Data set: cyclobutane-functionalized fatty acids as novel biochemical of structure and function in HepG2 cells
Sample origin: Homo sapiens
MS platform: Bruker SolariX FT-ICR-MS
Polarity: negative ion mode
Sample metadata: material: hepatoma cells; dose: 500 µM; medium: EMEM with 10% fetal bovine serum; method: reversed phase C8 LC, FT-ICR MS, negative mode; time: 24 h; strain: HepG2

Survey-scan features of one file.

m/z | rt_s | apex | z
875.504 | 1349 | 5.2e5 | 1
808.577 | 1349 | 1.7e5 | -
830.569 | 1350 | 1.4e6 | 1
719.518 | 1351 | 2.3e5 | -
827.541 | 1351 | 2.1e5 | -
807.574 | 1353 | 5.1e5 | -
745.532 | 1353 | 1.8e5 | -
905.549 | 1354 | 2.7e5 | 1
721.509 | 1355 | 1.8e5 | -
851.505 | 1356 | 4.5e5 | 1
753.571 | 1359 | 2.9e5 | -
826.538 | 1365 | 4.3e5 | -
723.525 | 1367 | 2.0e5 | -
877.519 | 1372 | 4.0e5 | -
832.527 | 1373 | 3.3e5 | 1
768.544 | 1374 | 4.1e5 | 1
741.528 | 1374 | 2.2e5 | -
751.555 | 1378 | 6.9e5 | 1
828.554 | 1379 | 1.1e6 | 1
903.534 | 1379 | 5.1e5 | -
904.536 | 1381 | 1.9e5 | -
725.540 | 1382 | 1.8e5 | 1
929.547 | 1384 | 4.6e5 | 1
767.531 | 1384 | 1.8e5 | -
879.535 | 1386 | 1.9e6 | 1
830.569 | 1386 | 1.1e6 | -
749.539 | 1386 | 9.7e5 | 1
739.510 | 1387 | 1.9e5 | -
753.571 | 1388 | 5.3e5 | 1
819.496 | 1390 | 2.3e5 | -
766.528 | 1390 | 3.7e5 | -
905.549 | 1393 | 8.5e5 | -
808.529 | 1393 | 2.7e5 | 1
831.572 | 1395 | 5.7e5 | 1
803.176 | 1395 | 3.8e5 | 1
627.472 | 1395 | 1.8e5 | 1
906.552 | 1396 | 5.2e5 | -
877.519 | 1398 | 1.1e6 | 1
758.516 | 1398 | 5.1e5 | 1
832.527 | 1398 | 3.6e5 | 1
